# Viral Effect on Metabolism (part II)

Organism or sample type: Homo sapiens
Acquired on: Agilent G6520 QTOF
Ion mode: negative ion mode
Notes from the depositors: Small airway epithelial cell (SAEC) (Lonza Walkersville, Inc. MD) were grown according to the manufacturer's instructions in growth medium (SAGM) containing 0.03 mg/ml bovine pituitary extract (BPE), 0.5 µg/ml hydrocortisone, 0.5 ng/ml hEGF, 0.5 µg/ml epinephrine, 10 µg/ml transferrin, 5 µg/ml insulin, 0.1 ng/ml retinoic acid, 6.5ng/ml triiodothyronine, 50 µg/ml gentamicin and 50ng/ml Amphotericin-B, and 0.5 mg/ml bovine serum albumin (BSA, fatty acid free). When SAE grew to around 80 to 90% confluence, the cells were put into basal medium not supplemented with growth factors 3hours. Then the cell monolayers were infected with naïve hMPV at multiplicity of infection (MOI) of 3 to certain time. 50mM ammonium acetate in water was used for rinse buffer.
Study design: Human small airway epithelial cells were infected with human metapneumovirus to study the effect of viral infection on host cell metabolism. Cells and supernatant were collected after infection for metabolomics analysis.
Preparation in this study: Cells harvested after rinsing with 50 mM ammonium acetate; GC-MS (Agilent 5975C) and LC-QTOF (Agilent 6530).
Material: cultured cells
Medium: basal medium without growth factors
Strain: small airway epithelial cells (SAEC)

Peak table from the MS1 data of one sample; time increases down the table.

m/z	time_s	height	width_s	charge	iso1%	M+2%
272.088	1011	1.2e3	21	-	-	-
132.998	1011	1.1e3	36	-	-	-
317.058	1012	2.9e3	10	1	17	-
247.059	1012	2.1e3	48	-	-	-
237.091	1012	1.4e3	59	-	-	-
423.274	1012	1.0e3	11	-	-	-
655.107	1013	1.8e3	13	1	28	-
307.075	1013	1.3e3	39	-	-	-
156.945	1013	1.2e3	12	-	-	-
202.975	1013	1.1e3	29	-	-	-
391.251	1018	9.9e2	16	-	-	-
448.269	1018	9.8e2	27	-	-	-
461.293	1022	1.2e3	10	-	-	-
489.277	1025	1.3e3	10	-	-	-
583.343	1025	1.0e3	44	-	-	-
365.234	1026	1.1e3	24	-	-	-
384.032	1028	1.8e3	12	-	-	-
194.906	1029	1.7e3	9	-	-	-
241.217	1029	1.1e3	162	-	-	-
249.020	1031	2.6e3	222	-	-	-
400.005	1031	1.3e3	13	-	-	-
609.353	1032	1.2e3	75	-	-	-
209.070	1034	1.2e3	40	-	-	-
432.266	1034	1.1e3	67	-	-	-
375.175	1037	1.1e3	14	-	-	-
269.043	1037	9.7e2	13	-	-	-
261.072	1038	1.4e3	11	-	-	-
275.097	1038	1.0e3	12	-	-	-
292.891	1038	9.7e2	24	-	-	-
285.043	1039	2.0e3	31	-	-	-
461.289	1039	1.5e3	31	-	-	-
276.222	1042	1.2e3	53	-	-	-
583.343	1043	1.2e3	33	-	-	-
236.866	1043	1.0e3	17	-	-	-
303.083	1044	1.9e3	11	-	-	-
275.103	1044	1.0e3	33	-	-	-
582.369	1045	1.8e3	370	-	-	-
210.915	1045	1.6e3	123	-	-	-
591.332	1045	1.2e3	43	-	-	-
414.254	1045	1.0e3	42	-	-	-
285.081	1046	2.3e3	6	-	-	-
365.232	1046	1.3e3	32	-	-	-
336.896	1047	1.2e3	51	-	-	-
489.271	1048	1.7e3	8	-	-	-
473.282	1049	2.3e3	258	-	-	-
347.036	1050	1.3e3	13	-	-	-
391.251	1050	1.1e3	50	-	-	-
487.280	1051	1.2e3	75	-	-	-
375.180	1051	9.7e2	19	-	-	-
286.069	1052	1.8e3	10	-	-	-
342.034	1052	9.7e2	9	-	-	-
326.060	1053	1.4e3	10	-	-	-
255.025	1053	1.1e3	56	-	-	-
304.165	1053	1.1e3	5	-	-	-
176.929	1054	1.1e3	42	-	-	-
445.290	1054	1.0e3	8	-	-	-
202.054	1055	1.1e3	42	-	-	-
336.894	1056	1.1e3	16	-	-	-
337.235	1056	9.7e2	46	-	-	-
1041.040	1057	1.2e3	24	-	-	-
347.211	1058	9.9e2	30	-	-	-
343.072	1060	1.2e3	15	-	-	-
432.264	1060	1.1e3	53	-	-	-
489.276	1062	1.7e3	46	-	-	-
186.993	1062	1.3e3	9	-	-	-
609.350	1062	1.3e3	35	-	-	-
297.201	1062	1.1e3	88	-	-	-
247.054	1063	2.7e3	18	-	-	-
156.949	1063	1.8e3	32	-	-	-
599.378	1063	1.6e3	218	1	39	-
292.892	1064	1.3e3	20	-	-	-
419.275	1064	9.9e2	7	-	-	-
463.290	1065	1.4e3	13	-	-	-
448.271	1065	1.3e3	85	-	-	-
312.975	1066	1.1e3	9	-	-	-
187.000	1067	1.1e3	6	-	-	-
193.049	1068	2.1e3	10	-	-	-
234.993	1069	2.2e3	11	-	-	-
134.036	1069	2.1e3	12	-	-	-
196.036	1069	2.0e3	13	-	-	-
116.067	1069	1.9e3	17	-	-	-
294.992	1069	1.8e3	12	-	-	-
199.170	1069	1.1e3	60	-	-	-
256.977	1069	1.0e3	5	-	-	-
301.013	1070	2.6e3	10	-	-	-
179.030	1070	1.7e3	13	-	-	-
417.095	1070	1.5e3	10	-	-	-
204.034	1071	1.6e3	11	-	-	-
129.019	1071	1.5e3	12	-	-	-
444.067	1071	1.1e3	10	-	-	-
205.050	1071	1.0e3	13	-	-	-
152.046	1072	1.2e3	8	-	-	-
90.019	1072	1.2e3	9	-	-	-
248.025	1073	1.9e3	11	-	-	-
212.999	1073	1.4e3	12	-	-	-
192.065	1073	1.0e3	22	-	-	-
423.275	1074	1.2e3	55	-	-	-
742.066	1076	3.2e3	13	1	27	-
263.036	1076	1.2e3	9	-	-	-
620.020	1078	1.2e3	11	-	-	-
293.982	1078	9.8e2	8	-	-	-
271.999	1079	3.1e3	9	-	-	-
292.889	1079	1.1e3	17	-	-	-
419.274	1079	9.6e2	24	-	-	-
402.993	1080	3.0e3	11	-	-	-
780.025	1080	1.3e3	52	-	-	-
616.981	1081	3.3e3	12	1	23	14
622.989	1081	1.5e3	10	-	-	-
579.235	1081	9.9e2	7	-	-	-
638.963	1082	2.1e3	10	-	-	-
499.267	1082	1.0e3	14	-	-	-
115.076	1083	1.0e3	112	-	-	-
391.248	1084	1.2e3	20	-	-	-
194.939	1085	2.5e3	103	-	-	-
463.281	1085	1.2e3	11	-	-	-
304.171	1086	1.0e3	28	-	-	-
249.023	1088	2.5e3	7	-	-	-
489.273	1089	1.6e3	16	-	-	-
364.235	1089	1.3e3	14	-	-	-
198.954	1089	1.2e3	31	-	-	-
184.986	1090	3.5e3	12	-	-	-
432.268	1091	1.1e3	7	-	-	-
85.029	1092	1.3e3	6	-	-	-
186.994	1092	1.2e3	14	-	-	-
196.994	1092	1.0e3	17	-	-	-
206.967	1093	1.5e3	12	-	-	-
583.342	1093	1.2e3	32	-	-	-
156.949	1094	1.9e3	11	-	-	-
365.232	1094	1.6e3	36	-	-	-
609.351	1094	1.2e3	34	-	-	-
477.328	1094	9.8e2	119	-	-	-
129.020	1095	2.8e3	10	-	-	-
235.181	1095	1.2e3	41	-	-	-
375.179	1095	9.8e2	57	-	-	-
364.238	1097	1.5e3	176	-	-	-
186.991	1098	1.3e3	16	-	-	-
234.921	1098	1.0e3	30	-	-	-
209.069	1099	1.2e3	60	-	-	-
984.003	1100	1.1e3	14	-	-	-
487.281	1101	1.5e3	12	-	-	-
419.267	1101	1.1e3	14	-	-	-
156.951	1102	1.4e3	6	-	-	-
423.992	1103	1.5e3	10	-	-	-
168.989	1103	1.1e3	12	-	-	-
414.254	1103	1.0e3	36	-	-	-
175.163	1104	1.2e3	111	-	-	-
253.020	1105	2.4e3	178	1	25	-
292.892	1105	1.2e3	26	-	-	-
198.953	1105	1.1e3	16	-	-	-
583.351	1106	1.0e3	12	-	-	-
624.406	1106	9.9e2	147	-	-	-
177.042	1107	2.7e3	212	-	-	-
193.054	1107	2.2e3	136	-	-	-
463.285	1107	1.4e3	42	-	-	-
432.264	1107	1.2e3	19	-	-	-
347.212	1107	1.1e3	78	-	-	-
445.288	1108	9.6e2	23	-	-	-
132.998	1110	1.2e3	34	-	-	-
174.059	1111	1.5e3	114	-	-	-
487.275	1112	1.1e3	8	-	-	-
475.296	1113	1.1e3	56	-	-	-
233.923	1113	9.8e2	48	-	-	-
391.251	1114	1.5e3	50	-	-	-
409.279	1114	1.0e3	69	-	-	-
450.314	1115	1.8e3	105	-	-	-
461.287	1115	1.4e3	45	-	-	-
591.335	1115	1.2e3	142	-	-	-
419.277	1115	1.0e3	6	-	-	-
192.069	1116	1.0e3	20	-	-	-
176.981	1117	1.0e3	81	-	-	-
424.976	1118	2.3e3	11	-	-	-
440.949	1118	1.1e3	12	-	-	-
435.286	1120	2.5e3	191	-	-	-
156.948	1122	1.8e3	21	-	-	-
485.960	1124	2.7e3	12	-	-	-
478.993	1124	1.1e3	11	-	-	-
346.055	1125	3.3e3	12	-	-	-
463.021	1125	1.8e3	14	-	-	-
158.925	1125	1.4e3	15	-	-	-
186.992	1125	1.4e3	28	-	-	-
525.976	1125	1.4e3	10	-	-	-
237.091	1125	1.1e3	84	-	-	-
605.997	1125	9.9e2	60	-	-	-
503.998	1126	2.8e3	13	-	-	-
440.038	1126	2.7e3	11	-	-	-
423.276	1126	1.4e3	75	-	-	-
197.038	1126	1.4e3	29	-	-	-
853.050	1126	1.3e3	9	1	31	-
408.012	1126	1.2e3	12	-	-	-
436.059	1126	1.0e3	8	-	-	-
307.077	1126	1.0e3	54	-	-	-
469.984	1127	2.7e3	12	-	-	-
609.357	1127	9.8e2	9	-	-	-
365.229	1128	1.4e3	5	-	-	-
234.920	1128	9.7e2	19	-	-	-
583.342	1131	1.1e3	38	-	-	-
449.290	1132	2.7e3	329	-	-	-
194.938	1132	2.2e3	6	-	-	-
175.162	1132	1.1e3	95	-	-	-
275.107	1132	9.7e2	15	-	-	-
233.923	1133	9.8e2	17	-	-	-
448.270	1134	1.2e3	71	-	-	-
114.926	1135	1.2e3	119	-	-	-
432.266	1135	1.2e3	93	-	-	-
487.280	1135	1.1e3	38	-	-	-
123.034	1136	1.2e3	81	-	-	-
276.222	1137	1.7e3	154	-	-	-
609.349	1138	1.2e3	18	-	-	-
419.271	1139	9.7e2	21	-	-	-
476.335	1140	2.6e3	232	-	-	-
156.948	1141	1.9e3	40	-	-	-
227.201	1141	1.3e3	111	-	-	-
186.997	1141	1.1e3	8	-	-	-
297.199	1142	1.1e3	11	-	-	-
583.347	1143	1.2e3	12	-	-	-
196.993	1144	1.1e3	26	-	-	-
325.019	1144	1.1e3	49	-	-	-
176.930	1145	1.3e3	109	-	-	-
325.021	1145	9.8e2	36	-	-	-
461.288	1146	1.3e3	75	-	-	-
210.916	1147	2.0e3	49	-	-	-
463.292	1147	1.5e3	43	-	-	-
489.279	1147	1.4e3	26	-	-	-
235.182	1147	1.1e3	17	-	-	-
390.253	1148	3.5e3	329	-	-	-
450.315	1148	1.7e3	20	-	-	-
408.281	1149	3.2e3	258	-	-	-
176.979	1149	1.0e3	18	-	-	-
447.273	1150	2.9e3	328	-	-	-
188.939	1150	1.6e3	47	-	-	-
297.202	1152	1.1e3	23	-	-	-
449.291	1154	2.5e3	30	-	-	-
423.280	1155	1.2e3	14	-	-	-
238.033	1155	1.1e3	9	-	-	-
380.001	1156	2.6e3	10	-	-	-
172.061	1156	2.3e3	9	-	-	-
364.024	1156	2.1e3	10	-	-	-
216.051	1157	3.5e3	9	-	-	-
196.060	1157	1.6e3	9	-	-	-
368.997	1158	2.6e3	11	-	-	-
210.918	1158	1.8e3	15	-	-	-
284.040	1158	1.1e3	10	-	-	-
208.934	1158	9.9e2	43	-	-	-
477.330	1160	1.0e3	26	-	-	-
391.250	1161	1.3e3	61	-	-	-
247.054	1162	2.6e3	120	-	-	-
583.340	1162	1.1e3	9	-	-	-
376.944	1163	2.9e3	12	-	-	-
241.012	1163	2.1e3	9	-	-	-
285.045	1164	2.4e3	151	1	18	-
450.314	1165	1.6e3	59	-	-	-
609.352	1165	1.4e3	34	-	-	-
116.998	1165	1.1e3	10	-	-	-
253.071	1165	1.0e3	17	-	-	-
474.279	1168	1.0e3	51	-	-	-
318.261	1169	1.8e3	173	-	-	-
235.181	1169	1.1e3	49	-	-	-
263.038	1170	1.2e3	103	-	-	-
487.279	1170	1.0e3	12	-	-	-
285.098	1171	2.1e3	25	-	-	-
198.954	1171	1.0e3	51	-	-	-
479.974	1172	1.4e3	9	1	27	-
98.952	1172	1.1e3	203	-	-	-
463.996	1173	3.5e3	10	1	18	-
808.116	1173	3.4e3	11	1	28	15
209.068	1173	1.2e3	64	-	-	-
192.903	1174	1.5e3	54	-	-	-
479.970	1174	1.3e3	12	1	28	-
403.555	1175	2.3e3	11	1	27	-
583.341	1177	1.3e3	27	-	-	-
475.300	1177	1.0e3	22	-	-	-
198.957	1177	1.0e3	9	-	-	-
423.274	1178	1.4e3	57	-	-	-
419.272	1178	1.1e3	21	-	-	-
409.278	1178	1.1e3	53	-	-	-
116.072	1179	1.5e3	139	-	-	-
196.994	1179	1.0e3	56	-	-	-
173.957	1181	3.7e3	162	-	-	-
257.924	1181	1.2e3	65	-	-	-
155.947	1182	2.6e3	110	-	-	-
582.370	1182	1.7e3	47	-	-	-
489.278	1182	1.3e3	31	-	-	-
234.925	1183	1.2e3	15	-	-	-
780.027	1183	1.1e3	86	-	-	-
186.986	1184	9.9e2	12	-	-	-
459.308	1185	1.7e3	33	-	-	-
609.350	1185	1.2e3	19	-	-	-
310.901	1185	1.2e3	35	-	-	-
375.179	1185	9.8e2	39	-	-	-
174.955	1186	2.9e3	135	-	-	-
519.935	1186	1.4e3	11	-	-	-
365.234	1186	1.4e3	33	-	-	-
525.936	1186	1.1e3	10	-	-	-
402.010	1187	1.6e3	10	-	-	-
463.289	1187	1.4e3	15	-	-	-
188.939	1188	1.4e3	32	-	-	-
192.902	1188	1.4e3	19	-	-	-
176.931	1188	1.2e3	33	-	-	-
292.890	1189	2.6e3	88	-	-	-
519.929	1189	1.4e3	7	-	-	-
286.912	1190	1.2e3	55	-	-	-
297.203	1190	1.0e3	19	-	-	-
247.056	1191	2.3e3	27	-	-	-
325.019	1191	9.6e2	13	-	-	-
194.939	1192	2.9e3	61	-	-	-
526.918	1192	2.4e3	8	-	-	-
233.924	1192	1.4e3	68	-	-	-
253.218	1192	1.1e3	15	-	-	-
402.994	1193	3.0e3	11	1	18	-
520.916	1193	2.7e3	9	-	-	-
564.945	1194	1.2e3	11	-	-	-
542.899	1195	1.3e3	13	-	-	-
134.969	1196	1.2e3	20	-	-	-
505.458	1196	1.1e3	11	-	-	-
208.935	1197	1.4e3	35	-	-	-
234.921	1197	1.3e3	27	-	-	-
744.082	1198	2.8e3	11	1	29	-
371.538	1199	1.5e3	13	2	34	-
158.926	1200	2.4e3	25	-	-	-
599.381	1200	1.2e3	16	-	-	-
623.944	1201	2.6e3	22	-	-	-
263.977	1201	1.4e3	11	-	-	-
521.002	1201	1.2e3	22	-	-	-
463.974	1201	1.0e3	6	-	-	-
583.342	1201	9.8e2	5	-	-	-
528.463	1202	1.2e3	16	-	-	-
307.077	1202	1.1e3	21	-	-	-
176.979	1202	1.0e3	11	-	-	-
392.903	1203	2.5e3	26	1	24	-
625.939	1203	1.1e3	23	-	-	-
194.938	1204	2.8e3	21	-	-	-
538.957	1204	1.1e3	10	-	-	-
535.952	1204	1.1e3	19	-	-	-
645.925	1205	1.8e3	22	-	-	-
760.195	1205	1.2e3	23	1	43	-
237.090	1205	1.2e3	23	-	-	-
447.999	1206	2.2e3	23	-	-	-
408.010	1206	1.9e3	23	-	-	-
547.943	1206	1.8e3	21	1	35	-
609.958	1206	1.1e3	20	1	26	-
516.019	1207	1.5e3	19	-	-	-
311.468	1207	1.1e3	12	-	-	-
346.055	1208	2.9e3	23	-	-	-
661.900	1208	1.4e3	23	-	-	-
1034.980	1208	1.2e3	29	-	-	-
517.973	1208	1.1e3	21	-	-	-
208.933	1209	1.4e3	26	-	-	-
581.901	1209	1.0e3	14	-	-	-
304.170	1209	9.6e2	12	-	-	-
908.053	1210	9.8e2	9	-	-	-
188.939	1211	1.2e3	15	-	-	-
463.289	1211	1.0e3	9	-	-	-
311.473	1211	1.0e3	7	2	50	-
285.099	1212	2.1e3	29	-	-	-
198.954	1212	1.2e3	29	-	-	-
210.918	1213	1.9e3	27	-	-	-
284.269	1213	1.6e3	7	-	-	-
545.945	1213	1.4e3	24	-	-	-
609.353	1214	1.2e3	15	-	-	-
780.024	1214	1.1e3	10	-	-	-
237.091	1215	1.1e3	10	-	-	-
156.948	1216	2.2e3	55	-	-	-
285.046	1216	1.8e3	9	-	-	-
396.863	1216	1.0e3	19	-	-	-
607.416	1219	1.7e3	5	-	-	-
158.935	1219	1.6e3	6	-	-	-
482.985	1219	1.5e3	6	-	-	-
276.238	1219	1.3e3	6	-	-	-
392.924	1219	1.1e3	6	-	-	-
234.936	1219	1.0e3	5	-	-	-
116.970	1220	3.5e3	6	-	-	-
174.966	1220	3.2e3	6	-	-	-
194.950	1220	3.1e3	6	-	-	-
157.134	1220	1.4e3	5	-	-	-
582.403	1220	1.4e3	5	-	-	-
547.972	1220	1.2e3	6	-	-	-
176.941	1220	1.2e3	6	-	-	-
645.956	1220	1.1e3	5	-	-	-
337.915	1220	1.1e3	6	-	-	-
263.053	1220	9.9e2	6	-	-	-
283.280	1221	2.6e3	6	-	-	-
449.313	1221	2.5e3	6	-	-	-
435.309	1221	2.3e3	6	-	-	-
210.931	1221	2.0e3	6	-	-	-
416.292	1221	1.8e3	6	-	-	-
257.940	1221	1.1e3	6	-	-	-
143.117	1221	1.1e3	5	-	-	-
173.968	1222	3.4e3	6	-	-	-
138.950	1222	2.9e3	6	-	-	-
292.907	1222	2.8e3	6	1	23	-
122.976	1222	2.2e3	6	-	-	-
286.929	1222	1.5e3	4	-	-	-
237.105	1222	1.3e3	6	-	-	-
364.257	1222	1.2e3	6	-	-	-
134.979	1222	1.2e3	5	-	-	-
448.291	1222	1.1e3	6	-	-	-
423.300	1222	1.1e3	6	-	-	-
247.070	1223	2.4e3	6	-	-	-
204.925	1223	2.2e3	6	-	-	-
167.035	1223	1.6e3	6	-	-	-
